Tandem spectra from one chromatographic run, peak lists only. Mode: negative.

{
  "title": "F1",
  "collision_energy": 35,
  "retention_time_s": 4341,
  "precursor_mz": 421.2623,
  "mass": [193.063, 207.111, 208.987, 225.178, 227.161, 249.119, 251.103, 273.127, 293.312, 295.307, 303.270, 325.335, 339.390, 341.306, 349.285, 357.285, 359.385, 375.211, 377.333, 385.373, 403.287, 405.326],
  "relInt": [2.9, 3.8, 5.7, 16.5, 7.2, 7.8, 3.0, 4.7, 14.1, 7.6, 3.6, 23.3, 28.7, 4.8, 5.2, 31.9, 13.0, 19.2, 100.0, 3.6, 15.3, 3.4]
}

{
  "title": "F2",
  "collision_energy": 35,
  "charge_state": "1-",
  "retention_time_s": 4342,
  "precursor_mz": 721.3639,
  "mass": [255.296, 391.276, 392.297, 393.263, 397.251, 398.288, 428.187, 465.545, 485.517, 590.359, 618.383, 650.483, 660.326, 661.466, 666.128, 675.259, 676.335, 679.044, 689.628, 699.463, 703.557, 704.464],
  "relInt": [49.9, 16.7, 17.1, 4.9, 6.2, 13.6, 5.1, 7.4, 4.4, 4.4, 11.6, 4.3, 3.0, 4.3, 9.1, 32.4, 100.0, 4.7, 2.6, 3.9, 13.5, 9.2]
}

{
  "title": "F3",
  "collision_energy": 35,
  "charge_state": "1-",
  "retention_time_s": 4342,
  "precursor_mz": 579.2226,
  "mass": [174.964, 178.080, 178.975, 193.021, 273.308, 341.280, 355.167, 370.357, 371.165, 387.163, 403.312, 427.306, 443.537, 475.434, 483.420, 519.444, 526.764, 531.343, 535.198, 549.001, 561.182, 564.306],
  "relInt": [10.3, 8.7, 20.0, 100.0, 9.0, 8.4, 26.6, 10.9, 13.6, 11.3, 13.1, 18.6, 21.8, 8.6, 9.7, 14.2, 8.7, 50.0, 50.2, 18.6, 89.7, 72.6]
}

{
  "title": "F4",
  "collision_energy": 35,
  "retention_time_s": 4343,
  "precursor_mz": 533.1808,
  "mass": [193.079, 281.131, 301.308, 355.376, 369.342, 378.963, 381.385, 405.160, 433.071, 437.359, 471.690, 472.419, 473.153, 476.958, 487.194, 488.007, 496.375, 497.247, 498.205, 501.187, 514.880, 516.329],
  "relInt": [38.2, 8.7, 8.0, 10.3, 9.6, 10.2, 7.9, 17.0, 25.2, 10.4, 13.8, 78.6, 55.0, 15.3, 15.1, 8.6, 20.0, 100.0, 33.5, 19.6, 77.6, 14.1]
}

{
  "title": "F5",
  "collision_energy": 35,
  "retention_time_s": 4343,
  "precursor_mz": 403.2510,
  "mass": [165.120, 188.982, 203.170, 229.221, 234.019, 245.131, 273.268, 275.310, 315.346, 339.245, 341.353, 357.227, 359.368, 385.356],
  "relInt": [3.4, 1.9, 7.0, 1.0, 1.8, 1.0, 4.9, 5.3, 3.8, 6.1, 2.7, 12.3, 100.0, 3.0]
}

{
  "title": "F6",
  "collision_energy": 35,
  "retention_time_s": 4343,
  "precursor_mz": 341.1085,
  "mass": [112.991, 118.985, 143.038, 160.903, 178.901, 185.065, 199.943, 207.218, 208.189, 209.048, 213.152, 220.793, 255.097, 262.238, 267.161, 277.217, 294.997, 297.057, 322.223, 323.317, 325.189, 326.217],
  "relInt": [14.3, 6.4, 19.1, 16.4, 100.0, 4.2, 4.7, 3.6, 6.1, 7.1, 4.4, 8.4, 4.4, 4.4, 4.2, 5.0, 5.9, 21.4, 9.6, 65.3, 21.9, 5.1]
}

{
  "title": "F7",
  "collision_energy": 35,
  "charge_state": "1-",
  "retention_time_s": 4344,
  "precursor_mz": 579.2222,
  "mass": [175.079, 179.143, 193.087, 206.952, 249.124, 273.318, 339.932, 353.024, 355.265, 359.361, 371.309, 417.319, 443.403, 459.202, 461.749, 519.266, 527.300, 531.318, 533.196, 535.458, 561.215, 564.278],
  "relInt": [20.4, 32.9, 72.3, 6.5, 8.0, 5.3, 7.2, 9.6, 9.6, 14.7, 21.9, 7.8, 9.2, 5.6, 4.4, 23.3, 9.0, 26.6, 10.1, 10.2, 100.0, 19.9]
}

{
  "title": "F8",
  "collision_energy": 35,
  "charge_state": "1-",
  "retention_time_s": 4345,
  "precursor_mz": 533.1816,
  "mass": [193.126, 227.004, 286.048, 359.132, 371.357, 387.275, 388.076, 389.415, 403.137, 432.913, 459.151, 472.472, 473.363, 475.504, 478.435, 487.372, 489.386, 496.729, 498.415, 500.147, 515.243, 516.399],
  "relInt": [36.5, 24.3, 20.8, 29.2, 21.4, 36.8, 15.1, 20.6, 14.6, 28.9, 18.0, 100.0, 19.2, 15.3, 25.4, 58.5, 48.0, 52.8, 46.6, 14.8, 49.6, 15.0]
}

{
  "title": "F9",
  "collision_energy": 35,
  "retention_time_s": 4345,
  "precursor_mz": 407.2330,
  "mass": [155.048, 235.281, 261.260, 279.133, 311.007, 343.361, 345.384, 361.306, 363.309, 371.418, 389.299],
  "relInt": [1.6, 2.2, 2.9, 6.6, 7.7, 8.9, 6.1, 27.4, 100.0, 1.7, 53.4]
}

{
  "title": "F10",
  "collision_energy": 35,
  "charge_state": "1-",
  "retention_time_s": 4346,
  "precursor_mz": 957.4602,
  "mass": [309.184, 486.538, 553.567, 585.417, 619.529, 627.644, 645.195, 647.504, 663.328, 681.398, 737.767, 769.316, 819.841, 827.445, 861.758, 872.684, 895.642, 921.465, 930.836, 938.617, 939.548, 949.666],
  "relInt": [27.8, 10.3, 5.9, 23.9, 5.7, 12.9, 15.1, 50.1, 11.3, 84.3, 5.5, 6.6, 5.4, 23.4, 9.9, 8.2, 11.5, 15.4, 7.8, 10.3, 100.0, 16.6]
}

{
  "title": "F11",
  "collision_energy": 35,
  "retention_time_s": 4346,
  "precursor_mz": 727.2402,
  "mass": [243.247, 315.149, 325.090, 339.340, 353.288, 354.232, 371.198, 407.114, 451.376, 457.373, 485.287, 519.342, 533.297, 537.188, 551.367, 563.130, 575.214, 642.188, 683.080, 690.390, 699.858, 709.171],
  "relInt": [4.6, 5.7, 8.8, 5.8, 6.2, 6.8, 8.7, 4.6, 6.4, 4.3, 7.6, 13.3, 6.4, 9.3, 100.0, 6.4, 14.8, 4.8, 8.0, 5.6, 5.2, 14.5]
}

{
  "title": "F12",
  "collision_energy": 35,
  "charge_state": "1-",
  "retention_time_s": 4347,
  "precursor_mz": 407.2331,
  "mass": [233.216, 261.325, 279.220, 310.974, 329.303, 343.384, 345.346, 361.168, 362.271, 363.300, 389.394],
  "relInt": [8.3, 1.6, 7.0, 5.5, 1.3, 4.6, 6.0, 26.6, 5.6, 100.0, 27.4]
}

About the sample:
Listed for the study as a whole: Petroselinum crispum, blank sample
Acquired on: LTQ-FT (Thermo Fisher Scientific)
Sample: organism: Petroselinum crispum; cultivar: Paramount; tissue: root; treatment: cultivation shelf grown, 15N labeled
Data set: LC-MS analysis of parsley
